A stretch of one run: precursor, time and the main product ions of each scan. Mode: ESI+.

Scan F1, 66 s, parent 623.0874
data = {331.983: 9.4, 394.008: 15.4, 414.015: 11.5, 416.004: 7.6, 456.025: 15.8, 476.035: 21.2, 478.033: 31.4, 540.052: 89.4, 558.067: 23.9, 623.086: 100.0}

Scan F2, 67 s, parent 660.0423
data = {122.934: 38.3, 174.952: 33.4, 204.975: 23.0, 226.971: 78.5, 242.947: 100.0, 248.905: 34.6, 258.920: 36.7, 272.966: 25.1, 316.896: 35.3, 362.960: 28.6}

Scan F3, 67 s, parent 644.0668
data = {122.933: 16.3, 174.953: 16.1, 226.969: 18.4, 232.933: 10.0, 236.931: 10.8, 242.944: 21.0, 288.943: 13.8, 300.926: 9.8, 304.920: 15.8, 644.068: 100.0}

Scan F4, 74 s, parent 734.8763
data = {106.960: 10.5, 122.935: 31.2, 174.954: 17.0, 190.929: 12.9, 226.971: 16.4, 242.946: 100.0, 258.922: 67.4, 260.922: 10.7, 378.931: 15.5, 446.924: 8.1}

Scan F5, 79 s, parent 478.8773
data = {106.965: 17.5, 122.942: 100.0, 124.943: 14.9, 158.984: 7.9, 190.937: 21.5, 206.921: 10.6, 226.984: 13.5, 242.963: 14.5, 258.937: 10.0, 342.163: 8.5}

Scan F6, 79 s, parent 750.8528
data = {106.967: 19.9, 122.943: 32.2, 124.940: 23.0, 190.941: 35.2, 226.984: 31.7, 242.963: 46.0, 258.936: 100.0, 260.935: 18.4, 274.914: 33.7, 394.931: 15.8}

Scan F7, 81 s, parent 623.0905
data = {332.000: 14.9, 394.027: 18.0, 414.041: 16.8, 416.030: 11.6, 456.052: 19.1, 476.064: 26.0, 478.057: 36.9, 540.085: 100.0, 541.095: 15.1, 558.103: 25.5}

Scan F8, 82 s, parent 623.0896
data = {352.015: 9.2, 394.031: 20.5, 414.038: 13.2, 416.034: 10.6, 456.053: 23.9, 476.066: 18.4, 478.058: 40.2, 540.086: 100.0, 541.094: 10.1, 558.099: 35.0}

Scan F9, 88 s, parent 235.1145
data = {102.080: 6.1, 110.084: 12.1, 118.102: 100.0, 127.107: 5.9, 130.066: 16.9, 148.076: 8.7, 172.081: 5.9, 179.030: 6.2, 186.120: 6.2, 195.157: 5.4}

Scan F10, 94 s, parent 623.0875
data = {352.009: 11.7, 394.026: 22.8, 414.039: 13.4, 416.035: 15.9, 456.055: 24.9, 476.065: 22.4, 478.061: 38.0, 540.085: 100.0, 541.085: 13.5, 558.099: 33.5}

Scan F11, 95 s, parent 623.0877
data = {332.003: 8.8, 394.030: 20.9, 414.039: 10.9, 416.036: 11.4, 456.059: 13.9, 476.068: 21.5, 478.061: 35.2, 540.088: 100.0, 541.086: 11.3, 558.101: 32.4}

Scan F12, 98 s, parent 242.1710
data = {141.086: 73.3, 142.086: 13.5, 151.143: 18.8, 170.090: 12.9, 172.109: 8.1, 179.145: 10.3, 180.141: 9.4, 197.157: 22.9, 225.156: 100.0, 226.161: 18.3}

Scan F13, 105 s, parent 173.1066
data = {95.072: 7.4, 95.093: 7.1, 112.090: 13.7, 116.089: 100.0, 117.063: 8.8, 117.090: 8.7, 127.111: 8.0, 130.096: 6.0, 153.090: 10.2, 157.105: 6.6}

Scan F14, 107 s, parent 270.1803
data = {110.086: 5.9, 165.130: 13.1, 177.108: 6.4, 183.137: 29.1, 195.110: 6.5, 210.155: 30.1, 211.138: 100.0, 212.149: 6.3, 221.137: 4.9, 225.168: 5.1}

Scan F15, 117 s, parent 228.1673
data = {98.074: 15.4, 99.065: 11.0, 116.085: 8.4, 141.086: 20.2, 141.124: 61.5, 166.977: 7.6, 169.123: 100.0, 194.978: 8.2, 196.091: 11.0, 203.994: 8.4}

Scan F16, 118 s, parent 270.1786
data = {98.072: 11.2, 141.084: 37.5, 164.149: 13.1, 165.121: 26.0, 182.154: 10.9, 183.140: 40.4, 210.158: 45.2, 211.140: 100.0, 212.146: 21.0, 270.182: 21.9}

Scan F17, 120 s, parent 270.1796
data = {98.073: 7.6, 110.088: 13.5, 141.084: 16.9, 165.125: 26.8, 183.140: 33.0, 210.154: 43.6, 211.139: 100.0, 212.140: 8.2, 236.145: 7.8, 253.169: 9.7}

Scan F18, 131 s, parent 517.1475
data = {102.071: 10.9, 127.050: 19.5, 170.120: 15.5, 202.102: 100.0, 232.062: 16.8, 277.158: 10.9, 294.155: 18.5, 401.177: 40.6, 402.180: 12.1, 419.183: 13.8}

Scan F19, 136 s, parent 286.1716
data = {116.089: 23.8, 118.105: 24.6, 127.103: 27.8, 139.070: 21.8, 154.083: 17.5, 158.113: 20.7, 181.125: 100.0, 183.137: 18.2, 209.122: 35.2, 227.137: 64.7}

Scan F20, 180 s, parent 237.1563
data = {110.088: 100.0, 121.060: 12.1, 124.059: 10.7, 164.140: 41.6, 165.146: 15.7, 166.083: 16.5, 209.162: 16.2, 219.159: 10.0, 220.144: 11.4, 235.152: 12.0}

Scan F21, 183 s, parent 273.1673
data = {116.086: 46.6, 142.105: 16.2, 144.087: 100.0, 145.093: 6.6, 149.071: 5.3, 156.109: 4.4, 165.103: 4.7, 185.073: 5.2, 227.175: 6.9, 259.015: 7.0}

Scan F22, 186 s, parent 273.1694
data = {116.086: 28.4, 117.087: 2.9, 142.110: 11.4, 143.111: 5.0, 144.088: 100.0, 145.091: 16.9, 146.096: 2.7, 193.044: 2.5, 209.156: 3.1, 227.172: 5.6}

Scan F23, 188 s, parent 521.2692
data = {120.078: 18.3, 173.079: 55.4, 185.116: 23.6, 203.134: 30.6, 221.151: 28.5, 230.115: 100.0, 231.130: 25.6, 255.149: 45.7, 273.160: 26.6, 301.166: 25.2}

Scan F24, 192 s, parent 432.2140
data = {127.070: 5.9, 127.109: 6.1, 145.084: 10.1, 173.080: 37.7, 189.113: 100.0, 190.119: 9.9, 199.099: 13.3, 211.140: 4.5, 224.112: 6.5, 357.200: 4.7}

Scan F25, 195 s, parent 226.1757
data = {125.090: 91.8, 132.963: 5.3, 153.092: 6.6, 154.099: 18.8, 166.048: 5.2, 167.103: 5.3, 181.160: 27.0, 209.160: 100.0, 210.152: 7.0, 212.987: 9.1}

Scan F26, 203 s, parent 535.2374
data = {102.068: 37.1, 130.068: 37.6, 148.083: 20.7, 167.109: 25.1, 195.104: 49.7, 213.120: 55.6, 231.131: 87.4, 241.120: 73.8, 259.131: 100.0, 260.136: 23.1}

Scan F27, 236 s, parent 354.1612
data = {107.062: 8.2, 119.068: 19.1, 136.097: 100.0, 137.099: 7.7, 145.992: 9.3, 163.031: 18.1, 165.040: 9.6, 178.018: 8.9, 190.024: 10.1, 233.128: 12.6}

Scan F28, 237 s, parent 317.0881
data = {129.043: 15.5, 136.942: 21.9, 147.055: 59.1, 149.085: 21.3, 165.068: 100.0, 183.083: 65.3, 190.984: 43.4, 227.023: 27.2, 245.039: 85.7, 263.051: 62.4}

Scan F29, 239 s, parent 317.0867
data = {129.042: 54.0, 147.054: 79.6, 165.067: 83.0, 172.972: 17.9, 183.081: 54.9, 190.982: 17.8, 208.994: 28.3, 227.024: 39.5, 245.037: 78.8, 263.053: 100.0}

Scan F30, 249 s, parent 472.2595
data = {148.081: 28.3, 181.113: 25.2, 205.112: 46.1, 209.124: 100.0, 226.159: 26.2, 251.148: 38.6, 268.173: 36.0, 308.185: 45.5, 343.229: 58.0, 344.217: 31.6}

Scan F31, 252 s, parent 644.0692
data = {249.912: 7.7, 267.924: 15.2, 268.928: 8.6, 270.932: 9.7, 285.940: 21.6, 347.903: 46.7, 348.909: 8.5, 350.905: 8.5, 365.915: 100.0, 445.893: 15.1}

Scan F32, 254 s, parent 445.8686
data = {147.143: 8.3, 153.065: 100.0, 154.072: 8.8, 249.911: 31.2, 265.929: 8.9, 267.923: 37.0, 285.941: 68.9, 286.950: 10.6, 347.903: 16.3, 365.917: 21.8}

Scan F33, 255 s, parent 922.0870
data = {130.073: 10.0, 142.965: 7.5, 197.003: 10.0, 332.936: 21.2, 350.948: 77.0, 370.982: 8.2, 430.930: 100.0, 448.942: 8.8, 448.970: 8.6, 533.996: 8.5}

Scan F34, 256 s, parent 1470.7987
data = {99.000: 15.7, 196.991: 79.6, 294.985: 79.4, 392.975: 100.0, 490.970: 100.0, 492.977: 12.1, 588.961: 90.2, 686.955: 42.2, 784.947: 27.9, 1078.921: 10.0}

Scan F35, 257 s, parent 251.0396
data = {110.052: 18.4, 111.058: 3.4, 128.061: 3.4, 136.033: 21.1, 153.065: 100.0, 154.049: 25.4, 155.061: 2.6}

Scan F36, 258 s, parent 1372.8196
data = {99.006: 14.8, 196.995: 48.1, 294.986: 100.0, 392.980: 97.8, 394.983: 11.5, 490.978: 48.6, 588.971: 34.3, 590.963: 10.0, 686.960: 16.1, 784.942: 14.0}

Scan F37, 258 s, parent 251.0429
data = {110.051: 22.3, 136.036: 9.9, 153.064: 100.0, 154.048: 26.5, 155.047: 3.6}

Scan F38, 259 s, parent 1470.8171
data = {196.992: 100.0, 294.986: 87.5, 392.975: 88.3, 447.047: 9.3, 490.968: 82.2, 588.961: 73.1, 686.949: 41.5, 784.949: 21.4, 882.929: 13.6, 980.976: 9.2}

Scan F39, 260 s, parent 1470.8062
data = {99.002: 10.1, 196.992: 75.1, 294.986: 89.3, 392.976: 100.0, 490.976: 67.6, 588.960: 67.8, 686.957: 34.5, 784.934: 16.3, 882.970: 8.4, 1078.915: 10.5}

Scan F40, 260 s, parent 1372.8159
data = {98.999: 8.1, 196.992: 98.1, 294.984: 80.7, 392.975: 100.0, 490.964: 62.3, 588.961: 38.5, 590.958: 6.6, 686.946: 25.7, 784.945: 12.9, 882.938: 13.9}

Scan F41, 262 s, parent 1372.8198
data = {196.993: 64.2, 294.985: 100.0, 392.980: 90.7, 394.993: 8.7, 490.971: 100.0, 588.961: 47.1, 686.886: 8.0, 686.955: 27.0, 784.962: 14.0, 980.951: 7.2}

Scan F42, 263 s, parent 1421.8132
data = {98.999: 14.6, 196.992: 100.0, 294.982: 84.7, 349.052: 9.1, 392.982: 69.1, 490.970: 74.2, 588.958: 39.6, 686.944: 32.2, 784.942: 16.8, 882.921: 15.8}

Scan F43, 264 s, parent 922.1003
data = {120.980: 14.8, 234.960: 20.7, 269.002: 10.7, 332.950: 17.5, 350.953: 100.0, 416.937: 19.5, 430.916: 88.8, 448.952: 17.9, 528.917: 12.6, 628.375: 15.8}

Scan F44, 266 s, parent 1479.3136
data = {196.991: 100.0, 294.982: 52.9, 312.021: 9.1, 392.974: 22.8, 490.964: 23.4, 588.964: 18.1, 605.988: 9.2, 686.961: 8.9, 703.982: 8.5, 801.951: 8.8}

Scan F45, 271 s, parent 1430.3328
data = {196.991: 100.0, 294.981: 64.4, 392.974: 36.5, 447.041: 10.1, 490.964: 30.1, 508.007: 16.5, 588.951: 10.6, 686.959: 9.7, 703.989: 13.2, 708.932: 15.1}

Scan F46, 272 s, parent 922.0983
data = {332.933: 53.7, 350.951: 44.7, 416.903: 10.7, 430.930: 100.0, 432.934: 15.8, 448.940: 14.0, 510.828: 10.6, 528.918: 12.8, 531.996: 11.4, 677.404: 9.7}

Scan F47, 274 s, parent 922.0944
data = {136.961: 15.9, 332.939: 15.1, 333.990: 6.4, 350.951: 56.7, 368.963: 11.9, 430.929: 100.0, 432.926: 7.5, 434.031: 7.6, 436.964: 9.1, 448.929: 7.8}

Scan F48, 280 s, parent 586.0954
data = {98.999: 75.3, 117.013: 3.6, 196.965: 4.9, 196.992: 100.0, 294.987: 4.2, 310.012: 3.8, 394.032: 4.2, 456.064: 4.4, 558.050: 3.6, 558.099: 12.9}

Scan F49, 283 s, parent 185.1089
data = {95.082: 21.3, 112.094: 47.0, 114.073: 53.8, 141.118: 28.1, 144.083: 20.7, 150.073: 25.5, 157.123: 100.0, 168.091: 23.9, 168.901: 22.6, 183.108: 58.3}

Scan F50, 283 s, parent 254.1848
data = {98.071: 9.9, 125.089: 15.5, 154.099: 9.5, 166.158: 14.4, 167.143: 42.3, 168.143: 7.4, 176.987: 8.1, 194.156: 24.3, 195.141: 100.0, 196.148: 28.0}

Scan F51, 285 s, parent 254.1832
data = {98.074: 7.7, 112.102: 4.9, 125.091: 14.4, 166.158: 7.5, 167.143: 52.0, 168.148: 9.4, 176.984: 4.4, 194.157: 30.4, 195.143: 100.0, 196.143: 12.2}

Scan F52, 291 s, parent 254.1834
data = {98.075: 12.7, 125.090: 9.6, 126.093: 5.4, 166.161: 7.3, 167.143: 48.6, 168.149: 5.7, 194.159: 31.2, 195.143: 100.0, 196.149: 17.1, 237.173: 3.9}

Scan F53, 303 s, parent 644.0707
data = {218.983: 10.3, 249.909: 11.2, 285.934: 27.0, 347.905: 39.8, 348.903: 10.5, 350.939: 22.9, 365.916: 100.0, 367.932: 9.6, 368.932: 12.8, 445.900: 13.5}

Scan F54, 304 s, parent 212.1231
data = {122.931: 4.9, 125.090: 100.0, 126.094: 10.5, 154.097: 7.0, 155.182: 5.4, 172.977: 5.9, 176.980: 5.7, 194.962: 5.4, 195.101: 14.4, 208.981: 5.9}

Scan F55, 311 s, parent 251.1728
data = {103.073: 6.3, 110.087: 100.0, 111.090: 7.5, 120.101: 23.2, 125.134: 6.3, 170.125: 5.4, 178.161: 42.7, 205.184: 5.9, 223.191: 14.6, 234.156: 6.7}

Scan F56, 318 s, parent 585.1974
data = {98.999: 12.2, 109.047: 11.4, 127.059: 100.0, 128.063: 7.4, 129.061: 5.2, 225.049: 47.1, 226.063: 9.9, 243.065: 7.5, 558.098: 11.6, 559.103: 5.6}

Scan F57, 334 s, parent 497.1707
data = {98.998: 100.0, 109.046: 38.1, 127.059: 14.4, 155.039: 17.1, 173.045: 76.7, 183.029: 12.7, 207.038: 47.7, 215.062: 12.1, 225.054: 14.6, 281.088: 11.0}

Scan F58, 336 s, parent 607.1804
data = {225.051: 5.5, 247.036: 12.1, 265.051: 14.3, 283.069: 9.0, 365.181: 6.2, 385.112: 12.9, 427.124: 29.4, 445.139: 100.0, 446.141: 18.6, 589.218: 6.0}

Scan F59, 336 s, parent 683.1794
data = {98.997: 9.4, 127.058: 66.8, 207.036: 15.7, 225.050: 100.0, 243.064: 67.8, 261.078: 15.8, 405.145: 25.3, 406.142: 10.9, 622.109: 15.3, 622.151: 10.5}

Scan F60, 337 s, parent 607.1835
data = {185.075: 6.9, 247.026: 6.8, 265.048: 9.7, 365.164: 5.8, 385.125: 5.0, 427.124: 19.6, 428.132: 7.4, 445.144: 100.0, 446.151: 7.3, 447.136: 5.4}

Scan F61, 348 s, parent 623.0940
data = {332.004: 12.3, 394.033: 26.8, 414.041: 15.9, 416.039: 13.5, 456.059: 21.9, 476.068: 23.4, 478.065: 35.1, 540.092: 100.0, 541.095: 11.5, 558.106: 32.4}

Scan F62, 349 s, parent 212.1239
data = {107.101: 7.3, 125.090: 100.0, 126.097: 8.7, 151.118: 8.2, 153.086: 7.9, 154.103: 10.2, 184.990: 11.3, 195.104: 56.2, 196.116: 15.2, 203.004: 16.7}

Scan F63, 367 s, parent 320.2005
data = {98.080: 10.0, 114.072: 9.2, 136.097: 16.5, 155.104: 9.5, 196.132: 12.9, 216.135: 10.6, 233.168: 49.9, 261.165: 100.0, 262.173: 22.7, 303.195: 10.8}

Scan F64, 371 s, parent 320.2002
data = {98.073: 11.8, 107.062: 9.3, 136.094: 11.3, 188.136: 11.4, 216.136: 9.8, 233.164: 59.0, 234.172: 15.3, 261.165: 100.0, 262.166: 21.6, 303.193: 20.5}

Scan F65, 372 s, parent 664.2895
data = {148.077: 16.9, 213.121: 27.8, 231.134: 37.0, 232.134: 24.9, 241.121: 54.8, 259.134: 100.0, 352.172: 18.9, 370.179: 32.2, 388.200: 25.9, 622.124: 24.2}

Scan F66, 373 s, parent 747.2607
data = {98.998: 13.6, 127.059: 55.8, 128.064: 4.9, 207.039: 17.2, 225.050: 100.0, 226.056: 6.4, 243.065: 47.2, 244.069: 8.4, 261.079: 5.0, 405.140: 32.8}

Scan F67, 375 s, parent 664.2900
data = {148.082: 21.9, 195.105: 26.5, 213.120: 22.9, 231.135: 47.4, 241.120: 96.0, 259.133: 100.0, 352.171: 33.5, 370.186: 41.4, 388.202: 14.6, 622.121: 20.3}

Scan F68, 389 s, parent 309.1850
data = {127.105: 12.5, 130.074: 6.6, 155.107: 100.0, 156.107: 15.8, 171.042: 6.5, 176.103: 6.7, 202.899: 6.6, 248.939: 7.1, 263.993: 6.3, 264.960: 8.7}

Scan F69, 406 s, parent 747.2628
data = {99.000: 7.4, 127.057: 44.4, 207.037: 14.2, 225.052: 100.0, 226.054: 16.8, 243.066: 66.4, 261.082: 13.4, 405.143: 45.6, 519.199: 8.6, 622.131: 12.0}

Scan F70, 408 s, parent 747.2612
data = {109.045: 9.5, 127.059: 26.0, 207.041: 29.8, 225.051: 100.0, 226.056: 15.8, 243.066: 78.9, 245.065: 10.4, 261.075: 20.0, 405.143: 20.8, 406.140: 18.7}

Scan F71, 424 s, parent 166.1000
data = {102.058: 3.0, 103.070: 75.2, 104.074: 20.2, 107.069: 7.9, 118.079: 3.5, 120.100: 100.0, 121.102: 19.9, 122.102: 3.2, 131.065: 3.5, 151.050: 9.2}

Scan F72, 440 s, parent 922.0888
data = {147.090: 31.9, 149.078: 31.6, 152.077: 35.9, 166.114: 100.0, 248.074: 29.9, 256.090: 28.9, 328.971: 34.9, 577.767: 27.9, 692.907: 25.6, 830.882: 27.6}

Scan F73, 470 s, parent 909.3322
data = {127.062: 28.9, 145.077: 8.4, 207.042: 14.0, 225.052: 81.2, 243.066: 100.0, 244.064: 8.5, 261.074: 8.9, 405.144: 90.0, 406.146: 18.7, 423.161: 27.8}

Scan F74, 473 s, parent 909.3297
data = {127.058: 19.3, 207.036: 8.8, 225.053: 100.0, 226.054: 10.1, 243.063: 44.8, 244.073: 7.7, 405.142: 48.9, 406.154: 7.4, 407.157: 7.4, 423.151: 11.4}

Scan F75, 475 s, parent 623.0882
data = {332.007: 10.9, 394.032: 26.7, 414.043: 15.8, 416.041: 11.0, 456.060: 19.9, 476.070: 21.0, 478.068: 37.1, 540.093: 100.0, 541.095: 10.7, 558.106: 30.8}

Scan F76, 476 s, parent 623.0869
data = {332.006: 12.0, 394.035: 25.2, 414.044: 15.0, 416.039: 14.1, 456.059: 19.2, 476.069: 24.1, 478.066: 37.8, 540.092: 100.0, 541.095: 12.3, 558.106: 33.9}

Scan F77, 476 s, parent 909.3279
data = {127.056: 7.1, 207.039: 9.2, 225.052: 100.0, 226.057: 9.0, 243.064: 84.2, 261.079: 13.5, 405.143: 68.8, 405.255: 4.8, 406.140: 17.3, 423.159: 21.5}

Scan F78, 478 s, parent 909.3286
data = {99.001: 5.0, 127.058: 29.5, 207.040: 15.2, 225.053: 100.0, 226.049: 5.7, 243.065: 71.4, 261.081: 10.4, 405.143: 83.6, 406.147: 7.3, 423.164: 18.1}

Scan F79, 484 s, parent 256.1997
data = {98.072: 21.2, 125.089: 6.3, 152.133: 48.2, 169.162: 59.3, 170.166: 16.8, 196.179: 7.1, 197.160: 100.0, 198.166: 7.7, 204.975: 8.5, 239.184: 10.3}

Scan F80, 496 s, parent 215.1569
data = {125.090: 88.2, 130.084: 15.0, 132.093: 15.2, 133.096: 31.1, 157.104: 16.6, 158.096: 23.3, 159.113: 14.0, 173.135: 100.0, 174.132: 27.3, 198.135: 22.9}

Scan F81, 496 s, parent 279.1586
data = {116.089: 27.7, 118.083: 6.3, 119.067: 27.2, 120.097: 14.7, 136.097: 100.0, 137.101: 10.3, 146.084: 5.5, 169.156: 6.6, 175.113: 17.9, 200.102: 16.8}

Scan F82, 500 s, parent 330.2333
data = {116.088: 32.6, 128.125: 30.5, 136.084: 34.8, 141.090: 13.6, 153.125: 13.6, 173.121: 16.7, 175.147: 35.2, 183.177: 18.7, 192.165: 14.3, 229.191: 100.0}

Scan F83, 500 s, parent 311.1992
data = {110.089: 86.5, 120.099: 13.8, 139.111: 8.8, 156.101: 100.0, 166.116: 8.6, 173.121: 12.3, 180.115: 38.5, 208.130: 8.9, 247.145: 12.1, 251.192: 16.3}

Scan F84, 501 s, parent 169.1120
data = {96.098: 68.7, 97.098: 22.8, 98.077: 100.0, 99.074: 30.0, 124.095: 58.2, 141.125: 77.2, 151.048: 40.7, 152.097: 54.5, 154.100: 58.9, 167.107: 35.7}

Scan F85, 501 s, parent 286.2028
data = {127.107: 100.0, 128.091: 9.7, 128.110: 12.7, 143.144: 12.2, 155.106: 21.2, 183.179: 47.4, 184.187: 12.0, 229.193: 92.5, 230.195: 17.2, 269.197: 10.7}

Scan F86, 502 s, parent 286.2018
data = {112.093: 15.5, 127.107: 100.0, 128.109: 16.9, 132.122: 10.8, 143.141: 16.7, 144.123: 12.6, 155.104: 19.1, 183.177: 21.9, 229.192: 76.8, 230.195: 12.2}

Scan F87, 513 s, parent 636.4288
data = {167.111: 13.8, 169.162: 24.3, 183.175: 14.3, 197.161: 42.7, 212.140: 100.0, 213.120: 14.8, 230.151: 18.4, 310.191: 22.4, 327.221: 87.7, 328.223: 21.4}

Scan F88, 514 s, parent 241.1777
data = {109.096: 15.1, 122.119: 11.4, 134.121: 9.4, 141.092: 24.2, 151.147: 38.1, 152.125: 10.2, 155.109: 19.6, 169.151: 11.0, 177.099: 12.6, 197.163: 100.0}

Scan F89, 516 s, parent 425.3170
data = {116.089: 21.8, 169.160: 100.0, 170.162: 8.9, 183.178: 67.3, 184.182: 12.1, 197.160: 72.8, 211.178: 90.7, 212.181: 11.4, 215.173: 9.5, 310.263: 20.4}

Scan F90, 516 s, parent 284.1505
data = {96.060: 5.1, 116.090: 100.0, 117.093: 10.7, 141.087: 8.1, 148.066: 7.1, 151.109: 7.0, 169.093: 7.1, 173.119: 42.0, 174.123: 9.9, 183.108: 5.1}

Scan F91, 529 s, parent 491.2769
data = {104.071: 46.9, 120.098: 100.0, 217.172: 97.7, 227.172: 39.0, 229.140: 48.3, 245.167: 72.6, 262.174: 42.3, 263.180: 51.8, 265.157: 76.2, 376.232: 87.9}

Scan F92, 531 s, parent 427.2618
data = {112.094: 30.5, 120.104: 26.1, 140.093: 29.3, 197.158: 20.6, 208.131: 21.2, 215.177: 100.0, 232.161: 49.4, 305.196: 23.2, 389.239: 41.8, 425.260: 22.5}

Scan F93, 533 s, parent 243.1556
data = {95.076: 10.2, 102.071: 10.6, 130.083: 100.0, 144.103: 15.0, 151.143: 14.9, 152.133: 10.0, 167.095: 9.6, 170.121: 11.7, 182.125: 32.4, 197.157: 37.7}

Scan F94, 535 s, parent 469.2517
data = {116.087: 25.3, 137.045: 40.2, 188.100: 71.3, 197.161: 25.8, 220.134: 100.0, 221.130: 23.7, 225.161: 19.1, 227.143: 18.0, 316.214: 17.7, 333.246: 45.8}

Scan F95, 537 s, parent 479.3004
data = {181.125: 58.6, 198.156: 22.5, 209.125: 48.2, 217.153: 89.3, 226.155: 86.5, 296.210: 16.8, 314.222: 100.0, 323.226: 31.0, 434.276: 23.0, 436.326: 28.4}

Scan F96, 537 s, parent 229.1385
data = {113.059: 21.2, 113.128: 34.0, 116.089: 14.8, 125.091: 20.9, 141.124: 41.8, 142.127: 6.7, 158.121: 12.3, 169.126: 9.5, 181.127: 100.0, 199.174: 11.8}

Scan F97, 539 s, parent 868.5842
data = {183.142: 36.3, 204.117: 29.9, 213.151: 37.3, 286.190: 44.1, 349.210: 29.1, 366.197: 33.6, 424.211: 33.8, 434.249: 33.6, 437.290: 29.7, 866.608: 100.0}

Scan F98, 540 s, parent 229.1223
data = {114.073: 3.6, 125.091: 43.0, 126.096: 2.5, 153.127: 8.6, 154.129: 2.2, 181.126: 100.0, 182.127: 15.5, 214.090: 3.9, 229.122: 3.1}

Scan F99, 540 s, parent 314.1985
data = {116.090: 18.1, 120.098: 17.1, 129.086: 25.3, 129.107: 10.0, 129.145: 9.8, 173.118: 21.3, 197.160: 100.0, 198.165: 11.3, 254.123: 10.7, 312.204: 12.4}

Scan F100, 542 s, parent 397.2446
data = {116.089: 100.0, 120.099: 15.1, 134.088: 8.7, 141.087: 20.6, 169.088: 20.7, 174.113: 9.7, 188.104: 8.4, 191.078: 8.4, 229.188: 8.6, 351.264: 9.5}

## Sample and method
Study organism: Colostethus panamansis
MS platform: maXis
Study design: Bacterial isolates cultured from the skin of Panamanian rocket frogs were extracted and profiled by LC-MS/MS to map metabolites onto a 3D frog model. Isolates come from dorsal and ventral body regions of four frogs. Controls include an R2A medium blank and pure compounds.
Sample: setting: dorsal skin; extract: ethyl acetate; medium: R2A broth
Dataset: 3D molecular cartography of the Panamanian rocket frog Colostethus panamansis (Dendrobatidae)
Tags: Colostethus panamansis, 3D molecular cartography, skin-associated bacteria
